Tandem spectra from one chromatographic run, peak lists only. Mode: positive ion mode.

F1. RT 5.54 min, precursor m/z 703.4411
- mz 179.0124 intensity 108
- mz 197.0766 intensity 279
- mz 212.0537 intensity 137
- mz 306.2150 intensity 100
- mz 321.2524 intensity 124
- mz 323.2106 intensity 90
- mz 337.1081 intensity 141
- mz 348.2229 intensity 103
- mz 361.1994 intensity 132
- mz 363.2132 intensity 1000
- mz 363.2924 intensity 90
- mz 364.2128 intensity 392
- mz 365.2260 intensity 209
- mz 369.2009 intensity 106
- mz 389.2219 intensity 102
- mz 391.2439 intensity 261
- mz 392.2496 intensity 95
- mz 415.2425 intensity 108

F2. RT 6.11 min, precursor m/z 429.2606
- mz 73.0471 intensity 117
- mz 93.0110 intensity 112
- mz 95.0815 intensity 104
- mz 98.9816 intensity 176
- mz 137.1192 intensity 105
- mz 147.1185 intensity 110
- mz 153.0521 intensity 104
- mz 155.0865 intensity 107
- mz 167.0816 intensity 110
- mz 171.1142 intensity 112
- mz 179.1134 intensity 117
- mz 208.1349 intensity 112
- mz 214.1575 intensity 119
- mz 219.0971 intensity 137
- mz 319.1465 intensity 151
- mz 334.2326 intensity 110
- mz 427.2118 intensity 109
- mz 429.2607 intensity 1000

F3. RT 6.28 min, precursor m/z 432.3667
- mz 81.0290 intensity 186
- mz 93.0704 intensity 109
- mz 109.0641 intensity 106
- mz 119.0877 intensity 111
- mz 121.0634 intensity 106
- mz 130.0841 intensity 122
- mz 144.1026 intensity 157
- mz 162.1110 intensity 126
- mz 198.1286 intensity 108
- mz 199.1541 intensity 137
- mz 221.1067 intensity 115
- mz 230.1580 intensity 113
- mz 232.8924 intensity 139
- mz 236.1528 intensity 188
- mz 301.1503 intensity 117
- mz 303.7293 intensity 148
- mz 331.2556 intensity 109
- mz 432.3690 intensity 1000

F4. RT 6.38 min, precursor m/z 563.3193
- mz 105.0675 intensity 131
- mz 109.0993 intensity 121
- mz 111.0473 intensity 176
- mz 121.0655 intensity 141
- mz 140.0044 intensity 121
- mz 159.0903 intensity 123
- mz 166.0937 intensity 139
- mz 183.0913 intensity 125
- mz 189.1225 intensity 127
- mz 204.1050 intensity 139
- mz 223.1459 intensity 143
- mz 271.2037 intensity 127
- mz 336.1614 intensity 154
- mz 424.2133 intensity 143
- mz 427.2321 intensity 172
- mz 447.8764 intensity 135
- mz 560.3644 intensity 158
- mz 563.3175 intensity 1000

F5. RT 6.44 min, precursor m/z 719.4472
- mz 335.1848 intensity 60
- mz 337.1044 intensity 83
- mz 347.2197 intensity 79
- mz 351.3007 intensity 79
- mz 365.2043 intensity 72
- mz 369.2000 intensity 57
- mz 371.2191 intensity 1000
- mz 372.2194 intensity 314
- mz 373.2341 intensity 110
- mz 387.2513 intensity 65
- mz 393.1970 intensity 148
- mz 393.2607 intensity 59
- mz 394.2024 intensity 67
- mz 395.2236 intensity 65
- mz 399.2435 intensity 66
- mz 417.2585 intensity 79
- mz 421.2349 intensity 63
- mz 577.0890 intensity 61

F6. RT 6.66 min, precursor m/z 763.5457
- mz 123.0751 intensity 110
- mz 127.0365 intensity 104
- mz 132.0982 intensity 100
- mz 247.1218 intensity 108
- mz 315.2410 intensity 97
- mz 359.2901 intensity 211
- mz 369.2293 intensity 159
- mz 373.2337 intensity 557
- mz 398.2313 intensity 129
- mz 399.2469 intensity 98
- mz 415.2273 intensity 103
- mz 417.2965 intensity 1000
- mz 417.3746 intensity 120
- mz 418.2979 intensity 261
- mz 419.2350 intensity 114
- mz 419.3031 intensity 152
- mz 440.2979 intensity 101
- mz 761.4578 intensity 125

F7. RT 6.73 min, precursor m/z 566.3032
- mz 83.0818 intensity 51
- mz 111.0285 intensity 57
- mz 123.1127 intensity 47
- mz 135.1153 intensity 50
- mz 176.9807 intensity 51
- mz 181.0982 intensity 48
- mz 186.1028 intensity 48
- mz 204.0766 intensity 49
- mz 212.9829 intensity 103
- mz 233.0834 intensity 48
- mz 249.0010 intensity 103
- mz 272.8595 intensity 59
- mz 323.1613 intensity 46
- mz 339.2857 intensity 1000
- mz 339.3875 intensity 51
- mz 340.2866 intensity 267
- mz 342.3052 intensity 56
- mz 381.3058 intensity 46

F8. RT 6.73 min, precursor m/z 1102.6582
- mz 93.0493 intensity 121
- mz 121.0612 intensity 73
- mz 317.3021 intensity 1000
- mz 318.3116 intensity 163
- mz 339.2866 intensity 68
- mz 398.2316 intensity 71
- mz 413.2064 intensity 71
- mz 481.2791 intensity 71
- mz 543.3260 intensity 121
- mz 544.3336 intensity 94
- mz 560.3502 intensity 123
- mz 561.3510 intensity 119
- mz 565.3030 intensity 513
- mz 587.2828 intensity 97
- mz 588.2983 intensity 83
- mz 692.0727 intensity 77
- mz 755.1249 intensity 74
- mz 961.0742 intensity 74

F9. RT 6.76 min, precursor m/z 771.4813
- mz 125.1017 intensity 84
- mz 187.1079 intensity 164
- mz 195.1684 intensity 84
- mz 215.1073 intensity 83
- mz 219.0966 intensity 81
- mz 243.1696 intensity 83
- mz 347.1594 intensity 81
- mz 363.1969 intensity 107
- mz 373.2354 intensity 226
- mz 380.8174 intensity 86
- mz 382.2736 intensity 89
- mz 397.2347 intensity 1000
- mz 398.2409 intensity 515
- mz 399.2406 intensity 226
- mz 401.2315 intensity 117
- mz 464.2721 intensity 86
- mz 542.2975 intensity 95
- mz 753.4393 intensity 90

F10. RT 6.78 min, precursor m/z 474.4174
- mz 89.0567 intensity 65
- mz 118.0835 intensity 56
- mz 131.0999 intensity 59
- mz 143.0808 intensity 60
- mz 147.0757 intensity 66
- mz 149.0591 intensity 67
- mz 172.1356 intensity 64
- mz 173.1385 intensity 79
- mz 205.1721 intensity 64
- mz 215.0755 intensity 62
- mz 219.0351 intensity 55
- mz 221.1379 intensity 61
- mz 236.1516 intensity 60
- mz 237.1535 intensity 75
- mz 290.0437 intensity 62
- mz 323.2159 intensity 65
- mz 458.3848 intensity 55
- mz 474.4148 intensity 1000

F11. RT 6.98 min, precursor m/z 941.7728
- mz 139.0744 intensity 64
- mz 327.6904 intensity 61
- mz 328.1548 intensity 61
- mz 338.3336 intensity 62
- mz 365.3854 intensity 66
- mz 380.3203 intensity 79
- mz 403.2057 intensity 71
- mz 441.2498 intensity 70
- mz 460.4012 intensity 82
- mz 482.3811 intensity 1000
- mz 483.3817 intensity 367
- mz 484.4035 intensity 101
- mz 535.2505 intensity 61
- mz 573.2895 intensity 64
- mz 611.1342 intensity 65
- mz 611.3210 intensity 68
- mz 617.2481 intensity 63
- mz 626.2396 intensity 66

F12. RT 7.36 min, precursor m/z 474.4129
- mz 79.0494 intensity 96
- mz 101.8925 intensity 115
- mz 109.0680 intensity 105
- mz 119.0827 intensity 137
- mz 140.0635 intensity 99
- mz 143.1096 intensity 111
- mz 153.0555 intensity 94
- mz 171.0462 intensity 111
- mz 172.1164 intensity 89
- mz 173.1298 intensity 158
- mz 206.1517 intensity 94
- mz 215.1094 intensity 98
- mz 323.2607 intensity 91
- mz 341.1749 intensity 312
- mz 352.2585 intensity 105
- mz 361.1960 intensity 105
- mz 396.2894 intensity 92
- mz 474.4106 intensity 1000

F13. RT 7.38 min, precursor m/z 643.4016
- mz 152.0076 intensity 85
- mz 277.1354 intensity 81
- mz 307.2276 intensity 219
- mz 325.1976 intensity 103
- mz 331.2215 intensity 395
- mz 332.2296 intensity 326
- mz 333.2400 intensity 126
- mz 335.2562 intensity 219
- mz 337.1088 intensity 114
- mz 341.1758 intensity 1000
- mz 342.1793 intensity 305
- mz 343.1872 intensity 80
- mz 355.2238 intensity 93
- mz 357.2410 intensity 130
- mz 359.1898 intensity 144
- mz 359.2496 intensity 77
- mz 573.2664 intensity 79
- mz 581.2090 intensity 80

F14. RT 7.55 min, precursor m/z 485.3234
- mz 107.0472 intensity 156
- mz 146.1100 intensity 140
- mz 147.1159 intensity 162
- mz 150.1334 intensity 150
- mz 165.1625 intensity 154
- mz 183.1156 intensity 224
- mz 189.1608 intensity 214
- mz 197.1337 intensity 140
- mz 227.1024 intensity 317
- mz 229.1213 intensity 303
- mz 245.1148 intensity 411
- mz 246.1200 intensity 196
- mz 247.1305 intensity 1000
- mz 248.1332 intensity 146
- mz 250.1187 intensity 170
- mz 271.1613 intensity 142
- mz 325.2732 intensity 142
- mz 466.2567 intensity 148

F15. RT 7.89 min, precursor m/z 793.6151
- mz 93.0668 intensity 57
- mz 184.0725 intensity 56
- mz 197.0756 intensity 57
- mz 267.1829 intensity 76
- mz 293.1972 intensity 63
- mz 333.2384 intensity 67
- mz 353.2381 intensity 66
- mz 371.2553 intensity 109
- mz 372.2569 intensity 62
- mz 376.2308 intensity 67
- mz 385.2683 intensity 101
- mz 400.2306 intensity 64
- mz 401.2931 intensity 94
- mz 403.2848 intensity 335
- mz 404.2880 intensity 156
- mz 413.3235 intensity 1000
- mz 414.3263 intensity 367
- mz 481.0623 intensity 61

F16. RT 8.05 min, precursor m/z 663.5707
- mz 166.9876 intensity 30
- mz 205.0283 intensity 34
- mz 221.0463 intensity 33
- mz 339.2890 intensity 64
- mz 341.9193 intensity 27
- mz 344.2665 intensity 27
- mz 345.2070 intensity 33
- mz 345.2591 intensity 83
- mz 345.7634 intensity 105
- mz 346.2655 intensity 48
- mz 347.2583 intensity 30
- mz 351.2278 intensity 38
- mz 373.2207 intensity 38
- mz 435.2592 intensity 26
- mz 463.2526 intensity 31
- mz 467.2640 intensity 31
- mz 660.4684 intensity 33
- mz 663.5699 intensity 1000

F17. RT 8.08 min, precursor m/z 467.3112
- mz 97.0611 intensity 39
- mz 107.0842 intensity 37
- mz 121.0655 intensity 65
- mz 125.0947 intensity 48
- mz 164.0631 intensity 36
- mz 172.9784 intensity 38
- mz 185.1440 intensity 36
- mz 199.1427 intensity 35
- mz 203.8778 intensity 40
- mz 206.1092 intensity 34
- mz 231.0000 intensity 40
- mz 237.1404 intensity 39
- mz 263.2405 intensity 39
- mz 277.1449 intensity 37
- mz 295.2457 intensity 36
- mz 393.2409 intensity 34
- mz 424.3607 intensity 36
- mz 467.3100 intensity 1000

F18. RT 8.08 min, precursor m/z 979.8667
- mz 190.0229 intensity 51
- mz 221.1933 intensity 61
- mz 231.1330 intensity 51
- mz 376.3415 intensity 50
- mz 481.6672 intensity 49
- mz 493.3025 intensity 84
- mz 557.3339 intensity 50
- mz 569.6824 intensity 65
- mz 660.5457 intensity 75
- mz 661.2576 intensity 149
- mz 661.5507 intensity 260
- mz 662.2656 intensity 99
- mz 662.5725 intensity 226
- mz 663.5682 intensity 1000
- mz 664.5706 intensity 368
- mz 665.5794 intensity 117
- mz 665.6510 intensity 51
- mz 667.2390 intensity 52

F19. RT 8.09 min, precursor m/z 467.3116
- mz 81.0646 intensity 56
- mz 89.0619 intensity 45
- mz 107.0811 intensity 39
- mz 121.0959 intensity 48
- mz 124.0849 intensity 39
- mz 133.0882 intensity 41
- mz 135.1242 intensity 62
- mz 141.0835 intensity 40
- mz 153.0627 intensity 43
- mz 189.0865 intensity 42
- mz 209.1279 intensity 46
- mz 219.2046 intensity 43
- mz 229.0579 intensity 42
- mz 246.1537 intensity 43
- mz 254.1742 intensity 41
- mz 261.1399 intensity 46
- mz 419.3077 intensity 46
- mz 467.3092 intensity 1000

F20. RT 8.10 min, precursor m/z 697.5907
- mz 105.0652 intensity 114
- mz 121.0587 intensity 108
- mz 175.0103 intensity 99
- mz 179.1289 intensity 104
- mz 201.1673 intensity 105
- mz 213.1371 intensity 113
- mz 269.1446 intensity 102
- mz 337.1127 intensity 104
- mz 339.2860 intensity 1000
- mz 340.2872 intensity 205
- mz 362.1392 intensity 104
- mz 379.2740 intensity 123
- mz 380.3157 intensity 108
- mz 381.2938 intensity 500
- mz 382.2968 intensity 203
- mz 383.2498 intensity 134
- mz 456.1125 intensity 105
- mz 667.2770 intensity 130

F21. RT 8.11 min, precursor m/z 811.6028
- mz 124.9345 intensity 84
- mz 238.9710 intensity 81
- mz 269.1577 intensity 78
- mz 337.0999 intensity 127
- mz 339.2862 intensity 306
- mz 340.2898 intensity 205
- mz 381.2963 intensity 87
- mz 449.2025 intensity 100
- mz 450.2020 intensity 82
- mz 475.2570 intensity 82
- mz 491.2682 intensity 88
- mz 495.3060 intensity 1000
- mz 496.3084 intensity 378
- mz 497.3163 intensity 223
- mz 499.2910 intensity 82
- mz 513.3096 intensity 82
- mz 793.8290 intensity 82
- mz 808.5450 intensity 103

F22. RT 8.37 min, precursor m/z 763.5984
- mz 116.0661 intensity 311
- mz 254.8337 intensity 210
- mz 325.2737 intensity 169
- mz 337.1017 intensity 254
- mz 353.3036 intensity 247
- mz 374.7362 intensity 153
- mz 380.3286 intensity 184
- mz 391.3188 intensity 290
- mz 402.3017 intensity 600
- mz 461.3583 intensity 125
- mz 479.3068 intensity 233
- mz 489.3119 intensity 140
- mz 492.6595 intensity 153
- mz 545.6548 intensity 145
- mz 759.6278 intensity 192
- mz 760.6376 intensity 219
- mz 761.6196 intensity 163
- mz 763.6040 intensity 1000

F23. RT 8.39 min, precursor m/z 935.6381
- mz 135.1157 intensity 55
- mz 173.0051 intensity 59
- mz 281.2480 intensity 69
- mz 297.2208 intensity 56
- mz 403.1431 intensity 59
- mz 435.2004 intensity 58
- mz 457.3329 intensity 101
- mz 473.2234 intensity 60
- mz 479.2547 intensity 75
- mz 479.3135 intensity 1000
- mz 480.3171 intensity 410
- mz 481.3210 intensity 98
- mz 497.3060 intensity 65
- mz 498.3073 intensity 59
- mz 521.1988 intensity 59
- mz 537.2593 intensity 65
- mz 538.2181 intensity 63
- mz 591.2743 intensity 58

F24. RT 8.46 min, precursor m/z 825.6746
- mz 97.1030 intensity 126
- mz 196.8637 intensity 139
- mz 211.1578 intensity 119
- mz 254.2073 intensity 124
- mz 274.2643 intensity 121
- mz 337.1036 intensity 124
- mz 369.3378 intensity 126
- mz 372.7227 intensity 117
- mz 395.3295 intensity 132
- mz 411.3228 intensity 130
- mz 413.3419 intensity 1000
- mz 414.3438 intensity 555
- mz 414.3825 intensity 163
- mz 419.2710 intensity 135
- mz 432.3232 intensity 147
- mz 479.3059 intensity 217
- mz 495.2931 intensity 137
- mz 495.3556 intensity 147

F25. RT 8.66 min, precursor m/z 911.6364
- mz 147.1139 intensity 150
- mz 204.9553 intensity 156
- mz 328.9660 intensity 203
- mz 379.1781 intensity 169
- mz 421.3238 intensity 229
- mz 422.3285 intensity 158
- mz 424.2590 intensity 193
- mz 429.3268 intensity 166
- mz 440.8413 intensity 224
- mz 448.6869 intensity 166
- mz 464.4089 intensity 190
- mz 467.3164 intensity 1000
- mz 468.3141 intensity 633
- mz 495.3640 intensity 164
- mz 499.0286 intensity 195
- mz 509.3214 intensity 169
- mz 511.3379 intensity 158
- mz 519.3027 intensity 161

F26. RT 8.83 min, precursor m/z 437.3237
- mz 131.0860 intensity 329
- mz 135.0369 intensity 263
- mz 149.1293 intensity 320
- mz 155.0347 intensity 298
- mz 161.1281 intensity 294
- mz 167.9926 intensity 237
- mz 195.0683 intensity 211
- mz 204.8159 intensity 298
- mz 213.1350 intensity 228
- mz 214.2479 intensity 254
- mz 228.2651 intensity 268
- mz 243.2935 intensity 224
- mz 270.3242 intensity 250
- mz 297.1484 intensity 219
- mz 309.1302 intensity 219
- mz 317.1859 intensity 259
- mz 350.1622 intensity 268
- mz 437.3218 intensity 1000

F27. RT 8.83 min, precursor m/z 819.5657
- mz 299.2941 intensity 38
- mz 367.3178 intensity 87
- mz 368.3186 intensity 32
- mz 395.3136 intensity 178
- mz 396.3159 intensity 52
- mz 475.2396 intensity 1000
- mz 476.2426 intensity 250
- mz 477.2371 intensity 722
- mz 478.2397 intensity 202

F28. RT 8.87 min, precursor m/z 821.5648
- mz 175.0757 intensity 42
- mz 231.1448 intensity 33
- mz 299.2930 intensity 42
- mz 367.3140 intensity 123
- mz 368.3206 intensity 40
- mz 395.3122 intensity 168
- mz 396.3095 intensity 85
- mz 411.2885 intensity 44
- mz 437.3168 intensity 114
- mz 475.2379 intensity 1000
- mz 476.2409 intensity 398
- mz 476.4811 intensity 41
- mz 477.2358 intensity 972
- mz 477.3038 intensity 32
- mz 478.2368 intensity 267
- mz 479.2382 intensity 50
- mz 481.3248 intensity 128

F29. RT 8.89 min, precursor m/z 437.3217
- mz 91.0552 intensity 286
- mz 93.0702 intensity 226
- mz 121.0632 intensity 191
- mz 123.0375 intensity 216
- mz 161.1326 intensity 223
- mz 164.0884 intensity 226
- mz 171.0723 intensity 251
- mz 172.1191 intensity 223
- mz 188.9500 intensity 201
- mz 213.1111 intensity 290
- mz 214.2522 intensity 396
- mz 223.0536 intensity 223
- mz 226.1729 intensity 279
- mz 323.1465 intensity 230
- mz 395.3206 intensity 219
- mz 397.3231 intensity 279
- mz 435.2732 intensity 191
- mz 437.3188 intensity 1000

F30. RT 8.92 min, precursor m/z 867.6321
- mz 90.0610 intensity 93
- mz 146.1122 intensity 92
- mz 215.1446 intensity 95
- mz 260.8640 intensity 105
- mz 270.1144 intensity 105
- mz 375.2122 intensity 98
- mz 393.2964 intensity 1000
- mz 394.3016 intensity 459
- mz 395.3043 intensity 262
- mz 412.6526 intensity 95
- mz 413.3013 intensity 122
- mz 423.3414 intensity 92
- mz 455.2467 intensity 294
- mz 477.2370 intensity 89
- mz 481.3136 intensity 92
- mz 497.3214 intensity 365
- mz 498.3213 intensity 105
- mz 864.5227 intensity 98

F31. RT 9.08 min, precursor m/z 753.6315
- mz 173.1302 intensity 59
- mz 176.1222 intensity 68
- mz 194.0449 intensity 60
- mz 221.1135 intensity 60
- mz 353.3008 intensity 1000
- mz 353.3540 intensity 97
- mz 354.3053 intensity 359
- mz 367.3184 intensity 59
- mz 374.7354 intensity 64
- mz 423.2568 intensity 66
- mz 423.3273 intensity 86
- mz 430.2906 intensity 65
- mz 430.6936 intensity 74
- mz 432.6879 intensity 116
- mz 434.6917 intensity 114
- mz 490.6527 intensity 68
- mz 497.3641 intensity 68
- mz 694.5800 intensity 61

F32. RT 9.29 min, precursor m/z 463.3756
- mz 95.0855 intensity 602
- mz 97.1004 intensity 500
- mz 105.0697 intensity 449
- mz 107.0433 intensity 678
- mz 109.0622 intensity 636
- mz 125.0642 intensity 585
- mz 139.0718 intensity 1000
- mz 189.0928 intensity 458
- mz 193.0469 intensity 610
- mz 207.2156 intensity 610
- mz 242.2764 intensity 542
- mz 245.0860 intensity 449
- mz 349.2515 intensity 593
- mz 385.3151 intensity 542
- mz 392.0797 intensity 475
- mz 407.2865 intensity 729
- mz 425.0908 intensity 576
- mz 449.2203 intensity 508

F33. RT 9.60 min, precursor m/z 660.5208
- mz 209.0832 intensity 123
- mz 233.0267 intensity 125
- mz 275.1179 intensity 130
- mz 289.1914 intensity 148
- mz 331.1012 intensity 121
- mz 332.9812 intensity 129
- mz 455.2544 intensity 190
- mz 535.3494 intensity 127
- mz 546.3615 intensity 121
- mz 600.8943 intensity 132
- mz 628.5036 intensity 269
- mz 629.4943 intensity 232
- mz 630.5093 intensity 196
- mz 631.5132 intensity 196
- mz 632.5322 intensity 117
- mz 657.2463 intensity 192
- mz 658.2614 intensity 163
- mz 660.5174 intensity 1000

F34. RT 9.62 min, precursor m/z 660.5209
- mz 95.0487 intensity 123
- mz 119.0900 intensity 138
- mz 120.0508 intensity 144
- mz 137.0054 intensity 119
- mz 146.0550 intensity 148
- mz 158.9603 intensity 106
- mz 251.1324 intensity 113
- mz 345.1696 intensity 113
- mz 365.8347 intensity 117
- mz 419.0019 intensity 121
- mz 455.0748 intensity 113
- mz 467.3355 intensity 109
- mz 471.2026 intensity 138
- mz 628.4959 intensity 178
- mz 629.5142 intensity 111
- mz 630.5076 intensity 203
- mz 657.2403 intensity 219
- mz 660.5200 intensity 1000

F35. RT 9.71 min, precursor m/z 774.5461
- mz 179.0679 intensity 146
- mz 184.8897 intensity 144
- mz 283.1537 intensity 139
- mz 293.1383 intensity 156
- mz 319.2278 intensity 134
- mz 330.2537 intensity 141
- mz 361.2210 intensity 139
- mz 368.9619 intensity 156
- mz 383.2760 intensity 134
- mz 432.6928 intensity 158
- mz 455.2516 intensity 141
- mz 461.8582 intensity 141
- mz 465.1622 intensity 149
- mz 471.2444 intensity 153
- mz 504.7100 intensity 149
- mz 506.6114 intensity 153
- mz 561.8614 intensity 139
- mz 774.5499 intensity 1000

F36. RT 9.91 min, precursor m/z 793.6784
- mz 111.1308 intensity 79
- mz 177.1679 intensity 70
- mz 203.1370 intensity 68
- mz 203.1767 intensity 71
- mz 213.1659 intensity 71
- mz 215.1674 intensity 90
- mz 263.0867 intensity 70
- mz 300.8387 intensity 86
- mz 301.2526 intensity 74
- mz 360.7404 intensity 80
- mz 372.7334 intensity 106
- mz 374.7263 intensity 76
- mz 397.3441 intensity 1000
- mz 398.3454 intensity 373
- mz 399.3531 intensity 86
- mz 415.3819 intensity 82
- mz 455.2285 intensity 79
- mz 791.5342 intensity 140

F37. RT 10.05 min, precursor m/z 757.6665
- mz 95.0489 intensity 195
- mz 196.8628 intensity 175
- mz 256.8175 intensity 552
- mz 372.7332 intensity 241
- mz 374.7333 intensity 268
- mz 430.7001 intensity 361
- mz 432.6987 intensity 252
- mz 434.6891 intensity 236
- mz 436.6909 intensity 211
- mz 485.6910 intensity 234
- mz 488.6591 intensity 509
- mz 489.6966 intensity 173
- mz 490.6530 intensity 1000
- mz 492.6519 intensity 407
- mz 544.6186 intensity 227
- mz 546.6074 intensity 245
- mz 548.6197 intensity 341
- mz 582.5869 intensity 159

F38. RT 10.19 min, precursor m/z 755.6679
- mz 256.8228 intensity 381
- mz 258.8108 intensity 245
- mz 372.7339 intensity 305
- mz 374.7354 intensity 217
- mz 376.7290 intensity 331
- mz 428.6962 intensity 226
- mz 429.7272 intensity 207
- mz 430.6987 intensity 364
- mz 432.6937 intensity 791
- mz 434.6889 intensity 490
- mz 436.6872 intensity 310
- mz 485.6941 intensity 386
- mz 488.6577 intensity 1000
- mz 489.6808 intensity 209
- mz 490.6553 intensity 459
- mz 492.6508 intensity 383
- mz 544.6149 intensity 374
- mz 546.6125 intensity 345

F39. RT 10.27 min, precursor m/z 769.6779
- mz 97.0606 intensity 276
- mz 254.8217 intensity 225
- mz 256.8149 intensity 428
- mz 316.7699 intensity 238
- mz 372.7338 intensity 276
- mz 374.7310 intensity 256
- mz 385.3467 intensity 1000
- mz 386.3424 intensity 167
- mz 420.7832 intensity 160
- mz 430.6892 intensity 209
- mz 432.6916 intensity 319
- mz 434.6880 intensity 243
- mz 446.6812 intensity 178
- mz 490.6502 intensity 265
- mz 499.6742 intensity 214
- mz 550.6176 intensity 243
- mz 608.5659 intensity 200
- mz 610.5516 intensity 194

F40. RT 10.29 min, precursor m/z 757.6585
- mz 117.0912 intensity 163
- mz 196.8644 intensity 130
- mz 256.8214 intensity 227
- mz 370.7424 intensity 240
- mz 372.7375 intensity 367
- mz 374.7356 intensity 135
- mz 377.3055 intensity 177
- mz 430.6971 intensity 422
- mz 432.6913 intensity 263
- mz 434.6896 intensity 415
- mz 486.6516 intensity 174
- mz 487.6896 intensity 133
- mz 488.6512 intensity 1000
- mz 489.6786 intensity 157
- mz 490.6520 intensity 671
- mz 544.6102 intensity 234
- mz 546.6135 intensity 596
- mz 548.6103 intensity 229

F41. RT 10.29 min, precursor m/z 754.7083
- mz 256.8189 intensity 173
- mz 316.7682 intensity 183
- mz 374.7308 intensity 312
- mz 376.7294 intensity 305
- mz 428.6975 intensity 248
- mz 429.7362 intensity 221
- mz 430.6973 intensity 463
- mz 432.6897 intensity 783
- mz 434.6874 intensity 459
- mz 436.6851 intensity 206
- mz 483.6980 intensity 288
- mz 485.6910 intensity 331
- mz 486.6587 intensity 465
- mz 488.6553 intensity 947
- mz 489.6862 intensity 177
- mz 490.6534 intensity 1000
- mz 544.6217 intensity 213
- mz 546.6085 intensity 198

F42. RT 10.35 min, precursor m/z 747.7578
- mz 256.8239 intensity 251
- mz 258.8208 intensity 220
- mz 316.7759 intensity 269
- mz 367.7803 intensity 253
- mz 369.7824 intensity 502
- mz 370.7450 intensity 249
- mz 371.7843 intensity 215
- mz 372.7398 intensity 610
- mz 373.7762 intensity 215
- mz 374.7354 intensity 558
- mz 376.7242 intensity 280
- mz 425.7435 intensity 330
- mz 427.7396 intensity 379
- mz 428.7023 intensity 527
- mz 430.6981 intensity 1000
- mz 432.6903 intensity 377
- mz 455.2579 intensity 251
- mz 480.7456 intensity 303

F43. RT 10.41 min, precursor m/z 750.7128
- mz 314.7729 intensity 320
- mz 316.7742 intensity 259
- mz 370.7386 intensity 535
- mz 372.7338 intensity 290
- mz 374.7356 intensity 565
- mz 376.7289 intensity 465
- mz 425.7327 intensity 341
- mz 427.7391 intensity 472
- mz 428.6974 intensity 636
- mz 429.7348 intensity 715
- mz 430.6962 intensity 731
- mz 432.6920 intensity 1000
- mz 434.6886 intensity 353
- mz 480.7348 intensity 231
- mz 482.7352 intensity 276
- mz 485.6988 intensity 339
- mz 486.6586 intensity 245
- mz 488.6519 intensity 423

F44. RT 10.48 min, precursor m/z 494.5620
- mz 99.0808 intensity 72
- mz 131.0924 intensity 81
- mz 176.0692 intensity 65
- mz 193.0876 intensity 64
- mz 197.9016 intensity 60
- mz 202.9646 intensity 62
- mz 207.0575 intensity 67
- mz 242.2892 intensity 60
- mz 258.8289 intensity 75
- mz 270.3125 intensity 108
- mz 271.1541 intensity 61
- mz 278.8581 intensity 63
- mz 325.1901 intensity 67
- mz 347.1544 intensity 57
- mz 392.1963 intensity 62
- mz 399.7835 intensity 63
- mz 435.1942 intensity 81
- mz 494.5641 intensity 1000

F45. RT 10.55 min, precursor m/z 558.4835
- mz 111.0911 intensity 79
- mz 138.9066 intensity 105
- mz 144.0767 intensity 85
- mz 161.0745 intensity 77
- mz 167.0375 intensity 89
- mz 173.1534 intensity 80
- mz 200.8545 intensity 72
- mz 235.2031 intensity 75
- mz 256.8200 intensity 86
- mz 277.1312 intensity 75
- mz 302.3616 intensity 82
- mz 307.1646 intensity 77
- mz 318.2160 intensity 79
- mz 357.1517 intensity 65
- mz 473.0451 intensity 80
- mz 481.1822 intensity 80
- mz 552.2593 intensity 75
- mz 558.4846 intensity 1000

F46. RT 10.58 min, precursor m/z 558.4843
- mz 104.0023 intensity 38
- mz 124.0827 intensity 33
- mz 138.9054 intensity 65
- mz 140.9041 intensity 33
- mz 162.9926 intensity 36
- mz 175.0445 intensity 39
- mz 175.1103 intensity 41
- mz 179.1103 intensity 35
- mz 193.0793 intensity 41
- mz 203.0495 intensity 42
- mz 219.1134 intensity 39
- mz 269.1479 intensity 37
- mz 310.1926 intensity 38
- mz 343.7773 intensity 45
- mz 441.2907 intensity 44
- mz 461.2811 intensity 38
- mz 465.3632 intensity 41
- mz 558.4819 intensity 1000

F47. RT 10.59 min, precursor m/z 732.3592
- mz 80.9458 intensity 71
- mz 196.8612 intensity 98
- mz 198.8615 intensity 180
- mz 200.8516 intensity 77
- mz 217.8499 intensity 72
- mz 251.8631 intensity 73
- mz 301.9089 intensity 103
- mz 356.8962 intensity 81
- mz 357.8697 intensity 130
- mz 359.8597 intensity 80
- mz 360.8343 intensity 89
- mz 362.8268 intensity 75
- mz 365.7739 intensity 76
- mz 558.4853 intensity 1000
- mz 558.5599 intensity 88
- mz 559.4836 intensity 342
- mz 560.4964 intensity 89
- mz 587.5538 intensity 77

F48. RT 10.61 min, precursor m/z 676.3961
- mz 89.0563 intensity 81
- mz 138.9008 intensity 89
- mz 147.0098 intensity 84
- mz 147.0508 intensity 79
- mz 196.8639 intensity 85
- mz 217.1875 intensity 95
- mz 230.1666 intensity 98
- mz 242.8559 intensity 85
- mz 254.8150 intensity 149
- mz 256.8166 intensity 109
- mz 451.9702 intensity 84
- mz 503.2906 intensity 84
- mz 558.4825 intensity 1000
- mz 559.4872 intensity 347
- mz 560.4831 intensity 115
- mz 640.9398 intensity 95
- mz 641.5388 intensity 81
- mz 659.3387 intensity 109

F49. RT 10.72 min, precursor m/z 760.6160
- mz 198.8643 intensity 230
- mz 256.8188 intensity 386
- mz 370.7417 intensity 262
- mz 372.7354 intensity 382
- mz 374.7294 intensity 209
- mz 376.7329 intensity 195
- mz 428.6915 intensity 241
- mz 430.6942 intensity 570
- mz 432.6880 intensity 354
- mz 434.6922 intensity 455
- mz 486.6616 intensity 451
- mz 488.6516 intensity 754
- mz 490.6531 intensity 1000
- mz 544.6129 intensity 301
- mz 546.6129 intensity 688
- mz 548.6156 intensity 846
- mz 550.6066 intensity 665
- mz 552.6077 intensity 239

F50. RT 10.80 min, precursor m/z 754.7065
- mz 430.6920 intensity 460
- mz 432.6913 intensity 384
- mz 434.6950 intensity 308
- mz 482.7335 intensity 255
- mz 483.6962 intensity 331
- mz 485.6973 intensity 596
- mz 487.6934 intensity 495
- mz 488.6524 intensity 818
- mz 489.6901 intensity 331
- mz 490.6508 intensity 1000
- mz 538.6968 intensity 548
- mz 539.6545 intensity 404
- mz 540.6973 intensity 376
- mz 541.6600 intensity 545
- mz 543.6467 intensity 346
- mz 544.6128 intensity 449
- mz 546.6100 intensity 379
- mz 594.6551 intensity 260

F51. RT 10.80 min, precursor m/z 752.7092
- mz 254.8226 intensity 168
- mz 256.8194 intensity 260
- mz 370.7447 intensity 153
- mz 374.7305 intensity 292
- mz 376.7295 intensity 163
- mz 427.7411 intensity 114
- mz 428.6961 intensity 291
- mz 429.7355 intensity 105
- mz 430.6944 intensity 1000
- mz 431.7382 intensity 120
- mz 432.6897 intensity 619
- mz 434.6891 intensity 174
- mz 483.6951 intensity 124
- mz 485.6942 intensity 290
- mz 486.6568 intensity 312
- mz 487.7003 intensity 161
- mz 488.6536 intensity 617
- mz 490.6520 intensity 291

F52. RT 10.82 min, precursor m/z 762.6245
- mz 254.8228 intensity 366
- mz 256.8173 intensity 273
- mz 258.8184 intensity 302
- mz 312.7787 intensity 283
- mz 314.7770 intensity 385
- mz 316.7745 intensity 281
- mz 372.7434 intensity 241
- mz 385.7595 intensity 239
- mz 430.7012 intensity 549
- mz 432.6951 intensity 500
- mz 486.6579 intensity 266
- mz 488.6523 intensity 473
- mz 490.6510 intensity 495
- mz 492.6502 intensity 473
- mz 546.6103 intensity 788
- mz 548.6126 intensity 698
- mz 550.6032 intensity 1000
- mz 552.6023 intensity 349

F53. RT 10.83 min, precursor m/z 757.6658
- mz 196.8648 intensity 192
- mz 254.8276 intensity 243
- mz 256.8241 intensity 226
- mz 314.7749 intensity 395
- mz 374.7317 intensity 226
- mz 376.7328 intensity 209
- mz 428.6947 intensity 311
- mz 430.7032 intensity 333
- mz 432.6971 intensity 452
- mz 434.6880 intensity 424
- mz 436.6880 intensity 480
- mz 485.6894 intensity 288
- mz 487.6951 intensity 264
- mz 488.6522 intensity 1000
- mz 544.6078 intensity 213
- mz 544.6822 intensity 198
- mz 546.6128 intensity 529
- mz 548.6076 intensity 262

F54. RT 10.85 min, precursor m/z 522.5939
- mz 80.9503 intensity 150
- mz 87.9773 intensity 179
- mz 138.9339 intensity 118
- mz 147.0187 intensity 116
- mz 166.1065 intensity 114
- mz 193.0217 intensity 122
- mz 200.1034 intensity 114
- mz 200.8549 intensity 116
- mz 213.0099 intensity 110
- mz 216.0088 intensity 130
- mz 255.1106 intensity 110
- mz 292.1117 intensity 136
- mz 314.1974 intensity 116
- mz 321.2415 intensity 122
- mz 338.1143 intensity 114
- mz 347.1440 intensity 144
- mz 507.4116 intensity 132
- mz 522.5936 intensity 1000

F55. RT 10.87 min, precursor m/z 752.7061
- mz 80.9450 intensity 124
- mz 198.8618 intensity 202
- mz 254.8239 intensity 128
- mz 314.7791 intensity 146
- mz 372.7378 intensity 186
- mz 374.7331 intensity 215
- mz 376.7282 intensity 168
- mz 427.7357 intensity 156
- mz 428.6991 intensity 321
- mz 430.6946 intensity 728
- mz 432.6930 intensity 1000
- mz 434.6917 intensity 412
- mz 483.6978 intensity 187
- mz 485.6983 intensity 249
- mz 486.6512 intensity 274
- mz 487.6953 intensity 268
- mz 488.6532 intensity 644
- mz 490.6519 intensity 289

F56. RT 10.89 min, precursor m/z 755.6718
- mz 198.8569 intensity 175
- mz 254.8265 intensity 332
- mz 256.8217 intensity 340
- mz 370.7489 intensity 197
- mz 372.7381 intensity 175
- mz 374.7384 intensity 157
- mz 428.7013 intensity 231
- mz 430.6937 intensity 711
- mz 432.6927 intensity 825
- mz 434.6891 intensity 587
- mz 436.6854 intensity 411
- mz 485.6976 intensity 156
- mz 486.6559 intensity 270
- mz 487.6995 intensity 215
- mz 488.6569 intensity 646
- mz 490.6509 intensity 1000
- mz 492.6519 intensity 165
- mz 544.6121 intensity 350

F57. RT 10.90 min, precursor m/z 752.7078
- mz 256.8197 intensity 120
- mz 370.7462 intensity 141
- mz 372.7350 intensity 175
- mz 374.7322 intensity 250
- mz 376.7361 intensity 263
- mz 427.7398 intensity 223
- mz 428.7029 intensity 374
- mz 429.7397 intensity 130
- mz 430.6942 intensity 837
- mz 431.7272 intensity 145
- mz 432.6917 intensity 1000
- mz 434.6900 intensity 320
- mz 483.7014 intensity 189
- mz 485.6894 intensity 234
- mz 486.6586 intensity 215
- mz 487.6935 intensity 159
- mz 488.6547 intensity 680
- mz 541.6626 intensity 130

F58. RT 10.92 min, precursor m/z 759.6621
- mz 181.9042 intensity 185
- mz 196.8660 intensity 204
- mz 198.8594 intensity 204
- mz 256.8189 intensity 398
- mz 258.8148 intensity 321
- mz 372.7279 intensity 237
- mz 374.7385 intensity 279
- mz 428.6982 intensity 255
- mz 430.6967 intensity 615
- mz 432.6915 intensity 279
- mz 434.6884 intensity 358
- mz 488.6543 intensity 767
- mz 490.6500 intensity 1000
- mz 543.6503 intensity 220
- mz 544.6144 intensity 213
- mz 546.6135 intensity 829
- mz 548.6055 intensity 569
- mz 550.6069 intensity 235

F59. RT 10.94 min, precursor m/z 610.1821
- mz 149.0413 intensity 165
- mz 167.0520 intensity 177
- mz 221.0824 intensity 535
- mz 223.0755 intensity 160
- mz 239.0921 intensity 560
- mz 240.0920 intensity 226
- mz 281.0478 intensity 234
- mz 285.0099 intensity 658
- mz 299.0579 intensity 438
- mz 300.0606 intensity 260
- mz 302.0569 intensity 199
- mz 344.9726 intensity 204
- mz 355.0688 intensity 1000
- mz 356.0710 intensity 478
- mz 357.0676 intensity 334
- mz 400.9881 intensity 193
- mz 416.0388 intensity 195
- mz 417.0311 intensity 195

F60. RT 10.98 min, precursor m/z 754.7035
- mz 254.8232 intensity 322
- mz 256.8170 intensity 193
- mz 314.7811 intensity 223
- mz 316.7729 intensity 214
- mz 318.7643 intensity 183
- mz 372.7350 intensity 185
- mz 374.7318 intensity 385
- mz 376.7263 intensity 610
- mz 378.7257 intensity 223
- mz 429.7253 intensity 244
- mz 430.6927 intensity 916
- mz 432.6939 intensity 979
- mz 434.6891 intensity 772
- mz 485.6937 intensity 406
- mz 486.6538 intensity 331
- mz 487.7015 intensity 221
- mz 488.6535 intensity 749
- mz 490.6519 intensity 1000

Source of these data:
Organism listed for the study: Porites
Acquired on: maXis
Method: maXis QTOF
Study: Coral Interface Metabolomics
Tags: Coral
